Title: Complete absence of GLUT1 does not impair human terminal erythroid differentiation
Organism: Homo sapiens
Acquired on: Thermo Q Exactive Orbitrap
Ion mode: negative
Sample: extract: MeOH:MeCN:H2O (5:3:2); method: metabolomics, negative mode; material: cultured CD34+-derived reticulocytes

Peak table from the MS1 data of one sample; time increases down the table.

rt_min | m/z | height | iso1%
2.12 | 591.265 | 2.6e4 | -
2.12 | 75.989 | 2.4e4 | -
2.12 | 73.577 | 2.2e4 | -
2.12 | 76.986 | 2.0e4 | -
2.12 | 724.987 | 8.6e3 | -
2.12 | 257.175 | 6.8e4 | -
2.12 | 451.270 | 2.8e4 | -
2.12 | 220.146 | 2.2e4 | -
2.12 | 240.063 | 1.9e4 | -
2.12 | 373.045 | 1.9e4 | -
2.13 | 232.183 | 3.8e4 | -
2.13 | 279.160 | 2.9e4 | -
2.13 | 413.210 | 2.7e4 | -
2.13 | 568.361 | 2.5e4 | -
2.13 | 869.532 | 1.7e4 | -
2.13 | 722.513 | 1.2e4 | -
2.13 | 582.377 | 1.1e4 | -
2.14 | 219.175 | 3.3e4 | -
2.14 | 819.518 | 3.0e4 | -
2.14 | 357.246 | 2.6e4 | -
2.14 | 524.277 | 2.3e4 | -
2.14 | 804.571 | 1.2e4 | -
2.14 | 179.055 | 7.2e3 | -
2.14 | 138.018 | 2.7e4 | -
2.14 | 820.521 | 2.6e4 | -
2.14 | 267.196 | 2.2e4 | -
2.14 | 315.196 | 1.3e4 | -
2.14 | 241.062 | 1.1e4 | -
2.14 | 226.024 | 5.9e3 | -
2.15 | 365.138 | 5.9e4 | -
2.15 | 389.182 | 5.3e4 | -
2.15 | 477.343 | 4.6e4 | -
2.15 | 371.066 | 3.7e4 | 26
2.15 | 207.138 | 2.1e4 | -
2.15 | 405.267 | 1.7e4 | -
2.15 | 225.007 | 1.6e4 | -
2.15 | 645.531 | 1.5e4 | -
2.15 | 499.072 | 1.5e4 | -
2.15 | 242.038 | 8.5e3 | -
2.16 | 241.038 | 6.7e4 | -
2.16 | 313.181 | 5.7e4 | -
2.16 | 167.019 | 5.2e4 | -
2.16 | 239.165 | 4.2e4 | -
2.16 | 845.533 | 3.2e4 | 43
2.16 | 445.084 | 3.0e4 | -
2.16 | 339.236 | 3.0e4 | -
2.16 | 224.031 | 2.7e4 | -
2.16 | 526.090 | 1.5e4 | -
2.16 | 417.268 | 1.4e4 | -
2.16 | 463.095 | 1.3e4 | -
2.16 | 225.031 | 1.1e4 | -
2.16 | 185.117 | 9.7e3 | -
2.16 | 832.605 | 9.5e3 | -
2.16 | 441.262 | 6.4e3 | -
2.16 | 337.202 | 9.5e3 | -
2.16 | 793.559 | 9.4e3 | -
2.16 | 744.139 | 8.3e3 | -
2.16 | 581.359 | 5.4e3 | -
2.17 | 319.228 | 2.8e4 | -
2.17 | 257.154 | 2.3e4 | -
2.17 | 243.196 | 2.2e4 | -
2.17 | 150.888 | 1.2e4 | -
2.17 | 344.270 | 6.8e3 | -
2.18 | 141.054 | 1.4e4 | -
2.18 | 599.017 | 8.6e3 | -
2.18 | 221.154 | 4.3e4 | -
2.19 | 611.329 | 1.2e4 | -
2.19 | 251.165 | 7.1e3 | -
2.19 | 279.196 | 6.9e3 | -
2.20 | 662.355 | 6.0e4 | -
2.20 | 883.534 | 6.0e4 | 57
2.20 | 197.154 | 5.0e4 | -
2.20 | 333.156 | 4.6e4 | -
2.20 | 437.128 | 4.3e4 | -
2.20 | 423.112 | 3.7e4 | -
2.20 | 795.517 | 2.9e4 | 41
2.20 | 381.195 | 2.5e4 | -
2.20 | 871.549 | 1.8e4 | -
2.20 | 456.271 | 1.0e4 | -
2.20 | 433.262 | 9.6e3 | -
2.20 | 593.392 | 9.6e3 | -
2.20 | 653.358 | 8.8e3 | -
2.20 | 780.591 | 8.4e3 | -
2.20 | 122.974 | 7.3e3 | -
2.20 | 725.493 | 6.3e3 | -
2.20 | 743.541 | 5.7e3 | -
2.21 | 389.275 | 6.4e4 | -
2.21 | 261.149 | 1.8e4 | -
2.21 | 355.249 | 1.2e4 | -
2.21 | 509.260 | 1.1e4 | -
2.21 | 158.974 | 1.1e4 | -
2.21 | 786.672 | 1.0e4 | -
2.21 | 195.044 | 9.0e3 | -
2.21 | 173.044 | 8.9e3 | -
2.21 | 450.262 | 7.2e3 | -
2.21 | 221.121 | 6.9e3 | -
2.21 | 340.203 | 5.2e3 | -
2.21 | 481.364 | 3.2e4 | -
2.21 | 291.160 | 2.4e4 | -
2.21 | 497.291 | 2.2e4 | -
